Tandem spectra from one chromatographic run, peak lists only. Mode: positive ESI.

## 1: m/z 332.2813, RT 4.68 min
109.108 14
118.089 16
123.112 14
149.061 21
150.065 17
156.019 17
169.126 13
182.094 15
207.102 12
220.178 7
221.050 18
234.985 14
243.214 12
246.104 17
247.102 15
256.113 18
277.003 14
287.164 15
288.199 9
296.259 40
312.166 25
314.268 31
329.192 20
332.283 100

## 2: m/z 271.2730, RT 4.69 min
95.088 15
97.069 16
137.133 22
155.145 19
156.140 13
160.083 2
183.141 12
229.220 13
240.233 48
241.247 10
244.266 8
253.196 5
256.161 6
271.277 100

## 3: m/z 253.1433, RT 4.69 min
93.069 17
97.095 16
121.108 17
139.111 12
157.126 19
169.160 24
177.164 15
185.150 8
191.139 14
195.149 14
221.117 9
251.159 8
253.140 100

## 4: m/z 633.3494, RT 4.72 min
173.066 14
182.046 22
199.127 27
203.051 13
217.120 21
229.156 18
241.051 15
245.064 14
257.078 14
259.191 18
329.217 20
339.156 18
342.264 14
345.208 18
355.192 15
365.110 23
365.200 14
366.114 15
373.261 15
391.252 13
395.213 14
397.216 15
439.232 17
465.043 14
492.283 13
511.285 17
630.334 13
633.343 100

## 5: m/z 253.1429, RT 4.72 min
107.086 9
123.115 12
139.107 6
165.132 8
179.183 13
199.098 8
219.169 11
235.174 12
235.208 10
236.199 12
249.003 9
253.140 100

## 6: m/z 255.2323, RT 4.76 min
99.108 23
109.064 24
110.104 30
163.151 35
167.147 24
171.139 43
181.150 24
195.139 25
197.197 34
200.174 31
211.147 31
212.098 30
212.199 23
217.072 27
219.205 100
220.202 26
231.091 30
237.222 44

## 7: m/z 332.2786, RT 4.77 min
96.045 58
103.078 79
110.062 80
157.078 74
159.114 60
161.008 26
169.088 56
171.099 74
203.105 27
215.106 77
237.232 66
240.193 31
248.231 55
267.187 29
274.184 43
277.223 61
279.091 56
279.234 100
297.230 100
312.253 22
313.006 69
313.254 35
314.262 88
316.194 57
317.266 82
330.286 51

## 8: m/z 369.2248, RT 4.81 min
99.053 4
125.096 15
147.078 14
157.097 14
219.128 15
247.108 12
251.091 12
263.173 21
283.147 18
287.127 23
309.221 6
331.185 13
336.259 16
351.259 15
354.310 13
355.944 11
367.192 15
367.250 100

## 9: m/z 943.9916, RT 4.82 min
197.992 17
253.136 19
254.159 24
256.092 14
260.235 13
262.150 24
269.138 16
289.141 22
297.066 23
316.280 16
349.139 16
364.216 21
367.074 21
387.229 13
391.216 20
413.245 14
477.291 18
493.175 13
592.730 14
721.293 13
788.514 18
844.555 14
861.394 28
901.478 22
940.555 13
941.518 17
942.488 13
943.997 100

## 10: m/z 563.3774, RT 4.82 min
109.068 37
162.079 41
176.134 23
184.070 17
187.110 17
195.103 22
217.163 27
227.169 23
254.263 18
261.151 27
265.048 19
277.114 25
286.185 18
296.162 18
302.253 21
316.295 18
331.212 18
341.139 21
351.187 21
392.206 19
445.248 24
489.265 17
503.229 18
529.375 19
548.348 19
561.308 31
561.345 41
563.385 100

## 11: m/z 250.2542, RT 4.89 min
93.076 6
99.047 13
115.090 8
121.098 7
133.978 7
135.118 9
189.168 10
191.138 7
191.163 3
231.176 10
231.788 7
241.123 8
250.256 100

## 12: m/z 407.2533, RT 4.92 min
95.090 3
109.100 5
121.040 13
139.073 5
157.104 5
181.084 4
216.995 3
251.165 3
281.168 4
288.112 3
302.104 4
327.242 6
331.233 5
343.157 3
347.989 3
348.988 4
349.192 3
362.186 5
372.243 3
383.173 3
384.216 4
387.098 2
389.243 19
390.241 6
391.226 4
405.255 4
407.253 100

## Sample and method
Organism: Homo sapiens
MS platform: maXis
Preparation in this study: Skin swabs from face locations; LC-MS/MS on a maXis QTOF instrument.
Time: day 14, 0 hours after use
Treatment: Colgate facial cleanser
Material: facial skin swab
Title: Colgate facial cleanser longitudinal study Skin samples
